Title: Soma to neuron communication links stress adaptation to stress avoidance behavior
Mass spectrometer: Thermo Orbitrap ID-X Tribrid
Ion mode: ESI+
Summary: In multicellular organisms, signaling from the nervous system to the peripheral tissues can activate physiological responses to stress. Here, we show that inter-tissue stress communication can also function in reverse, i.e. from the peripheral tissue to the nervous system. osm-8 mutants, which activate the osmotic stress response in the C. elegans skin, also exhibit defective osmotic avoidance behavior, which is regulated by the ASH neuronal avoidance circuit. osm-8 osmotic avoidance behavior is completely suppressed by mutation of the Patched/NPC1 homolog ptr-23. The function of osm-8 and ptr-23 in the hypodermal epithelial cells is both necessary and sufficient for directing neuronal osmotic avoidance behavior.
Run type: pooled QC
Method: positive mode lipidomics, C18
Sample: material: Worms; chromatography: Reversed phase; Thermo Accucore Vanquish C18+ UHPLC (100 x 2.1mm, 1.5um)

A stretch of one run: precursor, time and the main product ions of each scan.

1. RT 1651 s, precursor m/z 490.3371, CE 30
<peaks>
59.060,0.88
88.112,1.00
99.044,0.58
476.926,0.48
</peaks>

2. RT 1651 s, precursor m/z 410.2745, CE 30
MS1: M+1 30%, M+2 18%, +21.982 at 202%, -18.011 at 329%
<peaks>
56.948,0.89
79.905,0.77
88.112,0.99
90.902,1.00
287.243,0.89
</peaks>

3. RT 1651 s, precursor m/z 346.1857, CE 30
<peaks>
50.761,0.65
74.096,1.00
97.065,0.93
108.752,0.65
165.284,0.82
199.909,0.68
</peaks>

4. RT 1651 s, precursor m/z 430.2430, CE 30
<peaks>
59.672,0.45
76.355,0.43
88.112,1.00
89.503,0.45
218.345,0.38
280.458,0.39
</peaks>

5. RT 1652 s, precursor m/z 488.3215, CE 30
<peaks>
88.112,1.00
97.065,0.53
256.179,0.41
444.744,0.40
</peaks>

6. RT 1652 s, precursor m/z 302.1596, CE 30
<peaks>
54.351,1.00
</peaks>

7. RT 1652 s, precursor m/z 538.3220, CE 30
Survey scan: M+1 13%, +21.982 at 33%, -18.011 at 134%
<peaks>
64.786,0.80
77.218,0.87
115.027,0.81
168.477,0.87
309.390,0.85
342.243,1.00
</peaks>

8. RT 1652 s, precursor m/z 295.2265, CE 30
<peaks>
54.731,1.00
72.396,1.00
94.191,0.80
103.681,0.86
232.649,0.86
</peaks>

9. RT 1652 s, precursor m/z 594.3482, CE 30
<peaks>
76.951,0.82
91.357,1.00
95.641,0.84
284.333,0.95
503.675,0.89
</peaks>

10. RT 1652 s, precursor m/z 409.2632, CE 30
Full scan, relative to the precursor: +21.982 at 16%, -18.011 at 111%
<peaks>
55.996,0.96
85.348,0.96
104.092,1.00
</peaks>

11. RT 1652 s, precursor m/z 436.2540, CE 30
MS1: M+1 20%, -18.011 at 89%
<peaks>
74.096,0.98
97.065,1.00
101.237,0.83
119.277,0.64
180.752,0.67
</peaks>

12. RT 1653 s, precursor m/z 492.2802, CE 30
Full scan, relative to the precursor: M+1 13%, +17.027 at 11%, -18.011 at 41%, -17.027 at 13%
<peaks>
59.060,1.00
97.065,1.00
243.721,0.75
352.123,0.88
</peaks>

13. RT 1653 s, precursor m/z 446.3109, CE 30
<peaks>
59.060,0.36
88.112,1.00
191.628,0.30
223.508,0.30
400.316,0.31
</peaks>

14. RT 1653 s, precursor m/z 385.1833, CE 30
<peaks>
75.883,0.55
97.065,1.00
109.065,0.56
123.041,0.68
176.930,0.57
263.177,0.60
</peaks>

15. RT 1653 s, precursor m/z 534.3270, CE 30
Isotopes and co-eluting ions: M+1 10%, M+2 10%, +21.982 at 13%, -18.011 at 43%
<peaks>
59.060,0.87
69.990,0.75
83.046,0.70
88.112,1.00
121.025,0.66
312.042,0.77
</peaks>

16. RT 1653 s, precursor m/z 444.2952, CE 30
<peaks>
59.060,0.49
74.096,0.35
88.112,1.00
102.128,0.36
206.922,0.41
</peaks>

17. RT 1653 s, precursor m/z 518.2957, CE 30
<peaks>
59.060,1.00
88.112,0.87
102.128,0.71
113.959,0.59
</peaks>

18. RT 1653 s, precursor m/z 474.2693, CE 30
<peaks>
59.060,0.42
60.635,0.40
88.112,1.00
95.775,0.30
160.101,0.35
</peaks>

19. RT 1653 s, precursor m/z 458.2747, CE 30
<peaks>
84.030,0.35
88.112,1.00
112.927,0.34
243.206,0.34
</peaks>

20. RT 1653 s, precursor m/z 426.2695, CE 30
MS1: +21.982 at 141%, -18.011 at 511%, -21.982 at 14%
<peaks>
66.401,0.98
88.112,1.00
95.956,0.92
202.338,0.95
251.665,0.82
376.388,0.91
</peaks>

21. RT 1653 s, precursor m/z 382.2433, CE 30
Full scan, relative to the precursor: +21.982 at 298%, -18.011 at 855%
<peaks>
62.363,0.89
94.095,0.90
145.193,0.95
151.552,1.00
</peaks>

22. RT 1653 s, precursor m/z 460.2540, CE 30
<peaks>
88.112,1.00
102.128,0.42
119.086,0.66
162.039,0.43
192.770,0.45
231.989,0.41
</peaks>

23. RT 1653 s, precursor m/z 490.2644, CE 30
<peaks>
59.060,0.34
74.096,0.33
81.058,0.26
88.112,1.00
99.044,0.28
117.053,0.34
158.063,0.30
211.261,0.28
437.414,0.40
</peaks>

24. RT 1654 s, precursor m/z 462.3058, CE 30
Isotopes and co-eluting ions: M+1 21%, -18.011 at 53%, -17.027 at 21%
<peaks>
67.025,0.31
88.112,1.00
97.065,0.45
99.044,0.45
102.128,0.68
109.065,0.32
113.060,0.42
169.086,0.43
184.809,0.34
293.152,0.38
</peaks>

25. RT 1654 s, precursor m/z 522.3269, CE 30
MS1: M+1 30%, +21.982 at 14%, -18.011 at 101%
<peaks>
88.112,1.00
97.064,0.92
99.044,0.85
101.060,0.71
128.840,0.68
</peaks>

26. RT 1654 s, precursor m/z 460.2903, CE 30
<peaks>
88.112,1.00
102.127,0.64
119.085,0.59
141.118,0.47
303.981,0.65
</peaks>

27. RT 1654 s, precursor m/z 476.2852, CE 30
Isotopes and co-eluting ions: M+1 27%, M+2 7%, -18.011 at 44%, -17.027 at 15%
<peaks>
74.096,0.47
88.112,1.00
89.030,0.38
211.098,0.34
397.980,0.42
</peaks>

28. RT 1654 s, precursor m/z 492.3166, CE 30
<peaks>
59.060,1.00
79.960,0.47
88.112,0.98
356.806,0.43
447.305,0.52
</peaks>

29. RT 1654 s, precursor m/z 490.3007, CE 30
<peaks>
59.060,0.67
88.112,1.00
89.947,0.55
97.065,0.61
98.118,0.52
101.058,0.44
360.010,0.60
</peaks>

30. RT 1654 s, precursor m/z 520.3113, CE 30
<peaks>
61.378,0.70
72.698,0.69
92.135,0.59
101.059,1.00
200.519,0.81
234.828,0.62
</peaks>

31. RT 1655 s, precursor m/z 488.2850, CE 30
<peaks>
59.060,1.00
88.112,1.00
123.080,0.59
227.171,0.52
235.867,0.54
286.763,0.54
334.841,0.53
</peaks>

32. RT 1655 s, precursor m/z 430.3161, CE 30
<peaks>
74.096,0.67
74.664,0.54
88.112,1.00
</peaks>

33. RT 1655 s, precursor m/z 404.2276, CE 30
<peaks>
88.112,1.00
93.013,0.32
97.064,0.33
99.044,0.41
113.060,0.38
318.969,0.33
</peaks>

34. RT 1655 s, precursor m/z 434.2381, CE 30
<peaks>
74.096,0.54
88.112,1.00
97.065,0.58
334.204,0.33
</peaks>

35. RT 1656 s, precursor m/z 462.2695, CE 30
<peaks>
59.061,0.50
88.112,1.00
97.064,0.84
98.887,0.47
102.128,0.84
121.102,0.56
173.095,0.49
237.222,0.51
325.319,0.46
</peaks>

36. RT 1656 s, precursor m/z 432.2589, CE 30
<peaks>
59.865,0.25
62.675,0.27
63.139,0.26
88.112,1.00
123.081,0.30
</peaks>

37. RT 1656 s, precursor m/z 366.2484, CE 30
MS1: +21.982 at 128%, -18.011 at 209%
<peaks>
50.472,0.76
51.358,0.81
58.378,1.00
60.082,0.74
79.453,0.73
99.044,0.97
103.280,0.75
138.311,0.82
160.540,0.77
358.766,0.85
</peaks>

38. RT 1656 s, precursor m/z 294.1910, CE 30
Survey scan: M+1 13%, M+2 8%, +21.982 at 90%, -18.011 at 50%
<peaks>
64.506,0.91
91.808,0.86
100.298,0.87
100.763,1.00
151.880,0.96
213.910,0.92
</peaks>

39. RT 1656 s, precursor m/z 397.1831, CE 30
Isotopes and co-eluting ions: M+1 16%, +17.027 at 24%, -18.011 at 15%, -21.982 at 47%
<peaks>
68.859,0.95
73.872,1.00
136.660,0.98
270.856,0.95
</peaks>

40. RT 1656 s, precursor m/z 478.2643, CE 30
<peaks>
59.060,1.00
71.899,0.73
97.064,0.81
99.044,0.90
206.204,0.75
</peaks>
